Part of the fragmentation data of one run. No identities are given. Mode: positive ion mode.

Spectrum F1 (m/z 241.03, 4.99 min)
strong (>30%): 222.67 208.58 238.12 229.20 114.79
medium (5-30%): 225.76 203.26 142.75 185.65 94.63 124.67 198.93 209.59 141.27 224.99

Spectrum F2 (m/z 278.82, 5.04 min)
strong (>30%): 204.60 148.91 166.61
medium (5-30%): 278.71 240.65 230.95 264.29 269.71 260.84 239.34 242.89 261.81 259.57 160.74 250.79 136.33
weak (<5%): 164.98

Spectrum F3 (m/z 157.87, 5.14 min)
strong (>30%): 111.79 120.65
medium (5-30%): 138.56 127.45 155.93
weak (<5%): 128.66 157.87

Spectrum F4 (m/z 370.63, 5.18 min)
strong (>30%): 354.72
medium (5-30%): 354.01 332.67 334.74 258.52 324.09

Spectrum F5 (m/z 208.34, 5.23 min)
strong (>30%): 190.66 172.79 189.71
medium (5-30%): 193.49 180.48 179.77 178.70 119.62 208.20 171.13 134.95 110.39 150.73 135.65 181.08
weak (<5%): 197.63

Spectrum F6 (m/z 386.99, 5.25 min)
strong (>30%): 368.73 374.54 386.83 350.63
medium (5-30%): 351.66 377.42 366.43 288.73 330.25 357.38 312.19 176.85 322.73 333.73 348.92 340.56
weak (<5%): 241.08

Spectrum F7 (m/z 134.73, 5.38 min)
strong (>30%): 116.61 88.64 115.74 72.57
medium (5-30%): 106.90 119.25 101.70 120.41 134.78 42.61

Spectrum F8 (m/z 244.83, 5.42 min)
strong (>30%): 180.87
medium (5-30%): 244.86 226.78
weak (<5%): 235.77 234.52

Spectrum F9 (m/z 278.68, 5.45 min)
strong (>30%): 204.58 260.80 182.63 166.66 278.81
medium (5-30%): 242.76 148.82 165.55 229.78 203.89 245.62 243.75 160.22 86.87 234.28 100.61 112.61
weak (<5%): 162.69 269.40 224.28

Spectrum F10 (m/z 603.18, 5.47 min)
strong (>30%): 602.99
medium (5-30%): 243.78 406.71
weak (<5%): 585.91 232.60 260.58 390.11 506.35

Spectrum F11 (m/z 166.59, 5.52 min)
strong (>30%): 134.58 148.68 104.59 166.54 119.66 138.86 164.42
medium (5-30%): 133.65 137.65 152.52 94.98 154.48 149.44 151.87
weak (<5%): 106.58

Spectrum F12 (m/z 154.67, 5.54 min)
strong (>30%): 136.69 154.68 126.74
medium (5-30%): 112.63 140.71 135.45 108.64 84.90

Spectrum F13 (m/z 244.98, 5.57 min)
strong (>30%): 180.93
medium (5-30%): 226.76 212.60 244.78

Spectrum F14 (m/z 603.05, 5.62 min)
strong (>30%): 603.18 406.91
medium (5-30%): 243.80 585.15 428.87 360.19 586.25 504.07
weak (<5%): 557.80

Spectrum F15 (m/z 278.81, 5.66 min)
strong (>30%): 166.47 204.73 148.83
medium (5-30%): 208.47 216.35 268.95 173.64 202.57 167.44 249.60 262.83 180.73

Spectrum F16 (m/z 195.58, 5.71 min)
strong (>30%): 163.55 162.59 176.90 180.31
medium (5-30%): 132.78 166.79 181.41 195.73 177.89 88.77 135.78

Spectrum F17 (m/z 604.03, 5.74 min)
strong (>30%): 604.04 488.91
medium (5-30%): 407.80 406.86 602.39 244.95 360.00 464.15 243.80
weak (<5%): 443.24 585.63 458.03 419.58 460.87

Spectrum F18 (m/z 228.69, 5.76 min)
strong (>30%): 228.75 182.81
medium (5-30%): 178.95 212.02 210.61 214.85 192.74 200.55 209.58 218.06 100.87 184.34

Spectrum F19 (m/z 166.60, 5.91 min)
strong (>30%): 148.62 152.48 104.73 134.52
medium (5-30%): 147.98 73.61 140.74 119.69 107.13 106.53 120.45 122.57

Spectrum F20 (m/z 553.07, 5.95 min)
strong (>30%): 553.07 243.82
medium (5-30%): 342.89 536.43
weak (<5%): 531.56 420.66 538.31

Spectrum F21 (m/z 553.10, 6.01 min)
strong (>30%): 553.06 243.86 342.84
medium (5-30%): 536.01
weak (<5%): 509.92 537.22 516.23 379.28 225.89 226.92 551.48 309.86

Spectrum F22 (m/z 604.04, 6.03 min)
strong (>30%): 488.98 604.07
medium (5-30%): 407.20 471.33 408.00 461.03 441.15 292.32
weak (<5%): 459.98

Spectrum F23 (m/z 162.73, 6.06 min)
strong (>30%): 162.91 106.58 129.95
medium (5-30%): 144.71 100.56 72.69 118.89 131.23 99.21 116.47 88.83
weak (<5%): 145.80 134.89 120.86

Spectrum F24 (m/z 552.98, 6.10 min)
strong (>30%): 243.82 553.06 342.91
medium (5-30%): 310.03 406.92 440.09 534.87
weak (<5%): 533.60 196.60

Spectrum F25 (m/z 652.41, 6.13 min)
strong (>30%): 634.19 635.00 313.99 652.14 487.72
medium (5-30%): 617.04 243.60 426.60 615.22 321.82 541.04 295.98
weak (<5%): 605.33

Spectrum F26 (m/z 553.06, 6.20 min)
strong (>30%): 243.78 553.04 342.88
medium (5-30%): 547.07
weak (<5%): 458.18

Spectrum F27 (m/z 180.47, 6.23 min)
strong (>30%): 162.70
medium (5-30%): 148.95 104.66 165.34 138.81 166.60 94.98 117.46
weak (<5%): 149.56

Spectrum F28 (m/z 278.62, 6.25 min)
strong (>30%): 204.53 148.72 166.61 231.79 215.58
medium (5-30%): 260.75 232.71 264.62 243.43
weak (<5%): 222.23 263.55

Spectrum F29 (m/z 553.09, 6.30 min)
strong (>30%): 553.08 243.85 342.77
medium (5-30%): 535.95 440.08 309.92
weak (<5%): 495.76 226.87

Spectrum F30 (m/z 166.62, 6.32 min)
strong (>30%): 148.47 134.64 152.38 119.78
medium (5-30%): 149.97 166.77 151.39 104.63 74.61 138.90 120.84 75.58 124.83
weak (<5%): 133.60

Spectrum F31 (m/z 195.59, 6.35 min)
strong (>30%): 163.53 176.58
medium (5-30%): 162.58 195.88 181.36 42.81
weak (<5%): 158.82

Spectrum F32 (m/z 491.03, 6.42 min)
strong (>30%): 378.85 266.63 376.05
medium (5-30%): 409.02 436.50 383.79 463.03 491.35 472.91 403.81 471.06 262.78 472.00

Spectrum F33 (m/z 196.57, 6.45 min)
strong (>30%): 163.62 181.36 196.84
medium (5-30%): 178.77 168.87 145.73
weak (<5%): 194.58

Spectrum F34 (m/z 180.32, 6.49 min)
strong (>30%): 162.72
medium (5-30%): 161.94 147.75 138.98 180.64 164.64 165.32 104.73 148.67 151.41
weak (<5%): 122.48

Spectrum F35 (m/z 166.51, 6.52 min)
strong (>30%): 148.63 152.60 134.66 104.76 166.80 119.86
medium (5-30%): 149.75 122.69 151.58 120.79 66.80 133.23 150.61 147.34 130.88 99.06 133.92

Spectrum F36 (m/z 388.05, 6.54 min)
strong (>30%): 370.88
medium (5-30%): 314.88 356.50 323.93 129.68 299.03 308.61 316.55

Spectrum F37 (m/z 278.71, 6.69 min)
strong (>30%): 166.55 204.47 148.69
medium (5-30%): 260.60 278.73 119.82 234.74 203.16 219.06 247.35 258.46

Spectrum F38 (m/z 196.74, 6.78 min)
strong (>30%): 196.88 168.83
medium (5-30%): 163.53 181.42 164.60 182.55
weak (<5%): 178.48 69.60 140.76 173.36 180.30 132.96 176.85 150.62

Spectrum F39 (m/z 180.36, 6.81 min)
strong (>30%): 162.68 149.12
medium (5-30%): 161.52 165.29 104.84 134.60
weak (<5%): 166.43 152.85

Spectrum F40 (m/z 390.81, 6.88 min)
strong (>30%): 148.84 278.66 166.65
medium (5-30%): 260.21

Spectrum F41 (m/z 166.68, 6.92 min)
strong (>30%): 152.41 166.77 119.81 148.63 134.61 104.76
medium (5-30%): 122.92 149.51 151.70 120.76 96.96 98.75 74.51 75.20 128.81 147.11 110.56 122.22

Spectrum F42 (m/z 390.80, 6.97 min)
strong (>30%): 148.79 166.66 278.66
medium (5-30%): 260.44 149.40 277.77
weak (<5%): 112.46

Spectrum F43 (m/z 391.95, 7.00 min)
strong (>30%): 278.63 148.87 166.62
medium (5-30%): 260.47 259.67 149.95 112.64 279.66

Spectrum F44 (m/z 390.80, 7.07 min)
strong (>30%): 148.86 278.56 166.62
medium (5-30%): 260.42

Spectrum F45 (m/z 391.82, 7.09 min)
strong (>30%): 278.63 148.89 166.69 260.40
medium (5-30%): 112.53 277.88

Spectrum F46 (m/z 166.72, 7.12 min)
strong (>30%): 148.75 152.57 134.65 166.61
medium (5-30%): 104.78 151.95 149.64 121.84 133.68 138.93 147.63 92.69 150.24 122.77 73.58
weak (<5%): 151.16

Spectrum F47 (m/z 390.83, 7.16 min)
strong (>30%): 148.88 278.64 166.62
medium (5-30%): 260.40

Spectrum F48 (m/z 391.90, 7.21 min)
strong (>30%): 278.66 148.90 260.16 166.59
medium (5-30%): 260.76
weak (<5%): 279.61 258.91 277.76 112.54 149.89

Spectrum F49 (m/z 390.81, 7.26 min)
strong (>30%): 278.64 148.87 166.60
medium (5-30%): 260.28

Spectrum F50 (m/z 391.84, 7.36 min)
strong (>30%): 148.88 278.62 166.59 260.40
medium (5-30%): 279.77 112.45

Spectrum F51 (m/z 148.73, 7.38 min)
strong (>30%): 116.57 148.79 134.45
medium (5-30%): 115.88 72.63 44.61 130.68 133.11 84.71 138.83
weak (<5%): 126.98

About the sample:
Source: Pseudomonas aeruginosa
Mass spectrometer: LCQ Advantage
Treatment: untreated
Strain: PA14
Study: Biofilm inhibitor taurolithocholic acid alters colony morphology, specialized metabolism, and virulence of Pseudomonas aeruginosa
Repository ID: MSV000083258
